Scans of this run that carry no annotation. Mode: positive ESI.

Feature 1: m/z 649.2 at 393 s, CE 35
strong (>30%): 486.4
medium (5-30%): 253.0 288.7 324.2 325.2 349.0 576.9 630.8

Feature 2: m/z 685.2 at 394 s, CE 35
strong (>30%): 326.2 342.8 504.0

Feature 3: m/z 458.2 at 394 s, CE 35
strong (>30%): 295.5 439.2 440.5
medium (5-30%): 134.2 327.5 441.4

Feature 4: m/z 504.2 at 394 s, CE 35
strong (>30%): 162.2 324.8
medium (5-30%): 289.0 486.7
weak (<5%): 144.2 271.1

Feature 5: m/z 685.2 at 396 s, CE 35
strong (>30%): 289.0 325.0 325.8

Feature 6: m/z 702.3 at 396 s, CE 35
strong (>30%): 195.1 591.6
medium (5-30%): 640.9

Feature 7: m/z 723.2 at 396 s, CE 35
strong (>30%): 366.0 441.1

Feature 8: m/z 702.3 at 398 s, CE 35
strong (>30%): 327.3 539.9

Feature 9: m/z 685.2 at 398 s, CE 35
strong (>30%): 217.1 430.2
medium (5-30%): 342.1

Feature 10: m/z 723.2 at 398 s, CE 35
strong (>30%): 441.0 500.5
medium (5-30%): 530.4 553.3 661.3 679.9

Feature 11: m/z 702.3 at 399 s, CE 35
strong (>30%): 436.8 633.9

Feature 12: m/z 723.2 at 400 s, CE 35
strong (>30%): 381.0 554.2 666.2
medium (5-30%): 441.0

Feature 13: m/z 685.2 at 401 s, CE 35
strong (>30%): 430.3 486.9
medium (5-30%): 268.0 299.3 343.1 522.5

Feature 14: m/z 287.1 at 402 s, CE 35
strong (>30%): 186.1
medium (5-30%): 168.1 197.2 241.2 269.2
weak (<5%): 169.2

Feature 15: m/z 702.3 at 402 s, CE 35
strong (>30%): 398.5 463.5 684.3

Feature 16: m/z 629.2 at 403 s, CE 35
strong (>30%): 287.3
medium (5-30%): 264.7 361.4 382.0 579.3 610.6

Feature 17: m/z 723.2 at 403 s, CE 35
strong (>30%): 363.0 380.9 440.9 500.3 542.8 679.9
medium (5-30%): 238.2 484.3 524.4 668.4

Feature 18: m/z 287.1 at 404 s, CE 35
strong (>30%): 186.1
medium (5-30%): 168.1 169.1 197.2 241.2 269.2
weak (<5%): 223.1

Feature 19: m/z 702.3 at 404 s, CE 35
strong (>30%): 233.4 355.3 456.4 684.3
medium (5-30%): 583.0

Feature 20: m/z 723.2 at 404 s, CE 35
strong (>30%): 380.7 440.3 441.0 500.8 543.1 555.1 561.0
medium (5-30%): 261.1 290.9 499.2 661.5

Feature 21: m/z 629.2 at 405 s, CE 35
strong (>30%): 287.3 436.3 565.6 611.3
medium (5-30%): 192.2 467.2 479.1
weak (<5%): 414.8 597.4

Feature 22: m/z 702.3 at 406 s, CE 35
strong (>30%): 494.3 656.2

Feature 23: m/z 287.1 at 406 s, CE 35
strong (>30%): 186.1
medium (5-30%): 168.1 197.2 241.2 269.2
weak (<5%): 169.3

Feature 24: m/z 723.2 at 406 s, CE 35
strong (>30%): 440.8 705.1
medium (5-30%): 320.9 405.2 423.1 501.0 525.1 543.0 666.4 680.0 681.9
weak (<5%): 434.2

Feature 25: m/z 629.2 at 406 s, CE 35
strong (>30%): 321.2 346.3 416.3 466.4 479.4 569.5 612.6
medium (5-30%): 436.3 551.9

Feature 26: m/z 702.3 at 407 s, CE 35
strong (>30%): 264.7 364.0 412.2 432.4 455.3 603.7 626.4

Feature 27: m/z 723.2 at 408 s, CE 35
strong (>30%): 380.8 440.8 552.2
medium (5-30%): 316.2 363.2 523.0 527.5 560.3 565.3 606.3 681.0
weak (<5%): 666.5

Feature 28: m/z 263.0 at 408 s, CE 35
strong (>30%): 217.2 228.1 245.1
medium (5-30%): 84.3 102.2 118.3 130.3 145.3 147.4 148.3 172.1 199.1 227.1
weak (<5%): 88.3

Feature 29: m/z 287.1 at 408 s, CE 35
strong (>30%): 186.1
medium (5-30%): 168.1 197.1 241.2 269.1
weak (<5%): 169.2

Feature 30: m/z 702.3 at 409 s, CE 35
strong (>30%): 360.1 390.2 570.0 638.6

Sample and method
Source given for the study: Spinacia oleracea
Mass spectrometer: LTQ-FT (Thermo Fisher Scientific)
Sample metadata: tissue: leaf; cultivar: Nihon; organism: Spinacia oleracea
Project: Comparison of leaf metabolites among spinach varieties
Repository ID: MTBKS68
